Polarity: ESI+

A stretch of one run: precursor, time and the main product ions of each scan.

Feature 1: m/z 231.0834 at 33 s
#1 84.083:4
#2 87.040:4
#3 100.073:3
#4 102.056:4
#5 117.042:4
#6 127.043:4
#7 142.086:4
#8 144.077:4
#9 145.047:3
#10 151.073:4
#11 154.048:5
#12 155.041:3
#13 167.974:4
#14 168.036:4
#15 184.128:3
#16 186.036:8
#17 187.158:4
#18 190.137:4
#19 195.044:5
#20 199.090:4
#21 207.072:4
#22 212.010:4
#23 212.045:5
#24 212.999:5
#25 213.136:8
#26 214.071:3
#27 223.121:7
#28 231.084:100

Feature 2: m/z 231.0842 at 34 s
#1 121.066:7
#2 122.057:5
#3 123.071:6
#4 126.054:6
#5 127.001:5
#6 128.071:5
#7 136.932:8
#8 136.953:5
#9 137.058:5
#10 143.056:5
#11 143.081:8
#12 151.087:6
#13 152.079:7
#14 155.063:5
#15 160.064:6
#16 167.109:11
#17 171.029:7
#18 173.045:6
#19 173.077:5
#20 177.056:5
#21 183.029:5
#22 184.162:8
#23 205.102:8
#24 209.049:6
#25 212.090:5
#26 213.084:5
#27 214.150:5
#28 231.083:100

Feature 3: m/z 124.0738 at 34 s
#1 95.057:48
#2 113.961:31
#3 122.020:25
#4 124.073:100

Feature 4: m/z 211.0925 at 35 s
#1 89.056:17
#2 92.002:8
#3 109.066:8
#4 119.024:10
#5 119.080:14
#6 124.078:5
#7 126.054:12
#8 133.086:16
#9 136.074:5
#10 149.058:7
#11 153.057:5
#12 153.095:6
#13 157.088:6
#14 158.028:5
#15 161.049:11
#16 164.065:5
#17 168.064:6
#18 172.065:9
#19 174.046:8
#20 175.088:5
#21 179.030:8
#22 181.058:7
#23 191.083:5
#24 192.081:6
#25 195.121:100
#26 196.125:7
#27 200.042:6
#28 211.096:58

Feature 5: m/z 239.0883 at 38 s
#1 81.044:9
#2 82.066:7
#3 101.054:7
#4 120.079:15
#5 122.024:7
#6 124.037:6
#7 132.084:7
#8 141.022:8
#9 143.069:8
#10 150.055:7
#11 163.066:7
#12 164.035:11
#13 177.089:7
#14 181.048:14
#15 182.027:7
#16 192.072:7
#17 193.086:11
#18 197.092:16
#19 199.026:8
#20 202.051:11
#21 203.070:9
#22 210.137:9
#23 221.040:12
#24 222.084:7
#25 222.112:8
#26 223.125:9
#27 230.092:7
#28 239.089:100

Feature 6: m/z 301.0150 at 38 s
#1 95.082:3
#2 98.974:3
#3 107.065:3
#4 130.085:3
#5 132.071:3
#6 137.065:3
#7 137.094:3
#8 139.039:3
#9 151.039:3
#10 153.054:3
#11 158.069:3
#12 180.039:3
#13 180.978:4
#14 184.073:5
#15 185.080:28
#16 186.090:30
#17 189.055:3
#18 213.048:3
#19 219.044:7
#20 220.054:4
#21 221.059:100
#22 222.067:6
#23 223.055:11
#24 224.060:3
#25 227.103:4
#26 281.162:3
#27 299.114:4
#28 299.149:4

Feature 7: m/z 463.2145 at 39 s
#1 95.082:11
#2 111.120:9
#3 135.079:8
#4 144.084:12
#5 145.103:11
#6 161.011:9
#7 163.114:11
#8 179.072:10
#9 187.024:8
#10 200.107:12
#11 217.127:11
#12 229.127:9
#13 234.084:12
#14 246.042:10
#15 255.083:8
#16 260.098:16
#17 265.146:14
#18 266.170:8
#19 279.070:11
#20 279.184:11
#21 282.150:8
#22 283.156:100
#23 284.157:17
#24 289.987:8
#25 301.155:10
#26 332.113:11
#27 383.110:32
#28 461.222:8

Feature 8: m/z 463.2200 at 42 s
#1 145.074:8
#2 145.099:22
#3 153.048:7
#4 158.066:8
#5 165.097:8
#6 191.096:7
#7 193.086:9
#8 200.103:8
#9 205.119:10
#10 221.059:17
#11 238.088:7
#12 247.138:13
#13 250.129:7
#14 264.996:8
#15 265.148:23
#16 279.088:9
#17 281.146:8
#18 283.153:100
#19 284.154:8
#20 294.083:8
#21 294.146:7
#22 300.049:7
#23 323.081:7
#24 336.002:7
#25 348.153:8
#26 383.110:44
#27 383.143:9
#28 385.106:30

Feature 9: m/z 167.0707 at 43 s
#1 78.045:3
#2 84.958:3
#3 99.027:8
#4 106.049:4
#5 107.050:6
#6 107.083:4
#7 109.030:3
#8 109.062:4
#9 117.005:5
#10 120.082:12
#11 121.080:4
#12 121.100:5
#13 122.059:5
#14 123.042:10
#15 125.056:3
#16 125.964:10
#17 130.043:5
#18 132.027:3
#19 133.067:3
#20 134.029:5
#21 139.077:3
#22 148.036:4
#23 149.048:4
#24 151.081:3
#25 157.042:6
#26 165.052:3
#27 167.070:100

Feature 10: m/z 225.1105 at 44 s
#1 81.053:4
#2 97.066:3
#3 98.978:4
#4 108.044:3
#5 114.104:8
#6 122.093:19
#7 125.093:3
#8 127.078:3
#9 129.104:3
#10 132.084:4
#11 137.022:6
#12 138.052:3
#13 139.120:3
#14 147.097:7
#15 148.036:4
#16 161.040:5
#17 164.114:5
#18 165.129:5
#19 167.040:3
#20 172.956:3
#21 181.143:24
#22 206.079:40
#23 207.056:4
#24 207.105:3
#25 208.029:4
#26 208.061:5
#27 223.140:3
#28 225.111:100

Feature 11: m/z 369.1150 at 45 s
#1 86.096:9
#2 120.087:10
#3 127.076:12
#4 136.992:6
#5 149.063:9
#6 159.078:9
#7 164.047:6
#8 171.058:6
#9 173.015:6
#10 181.047:8
#11 181.084:9
#12 183.035:6
#13 185.037:7
#14 195.058:6
#15 195.107:6
#16 206.060:8
#17 209.068:8
#18 221.133:6
#19 240.092:6
#20 245.030:6
#21 258.117:8
#22 267.078:8
#23 292.056:7
#24 303.162:8
#25 327.153:6
#26 349.142:6
#27 367.165:6
#28 369.113:100

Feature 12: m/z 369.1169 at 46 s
#1 87.043:10
#2 130.066:9
#3 141.092:6
#4 145.047:10
#5 157.088:8
#6 179.073:8
#7 183.084:7
#8 185.006:7
#9 185.039:6
#10 191.065:6
#11 198.078:9
#12 206.062:6
#13 209.080:10
#14 218.969:6
#15 223.070:8
#16 237.075:12
#17 238.054:13
#18 239.091:14
#19 259.064:7
#20 269.032:11
#21 272.092:8
#22 289.074:11
#23 307.192:7
#24 308.075:7
#25 338.110:7
#26 350.149:8
#27 352.134:10
#28 369.117:100
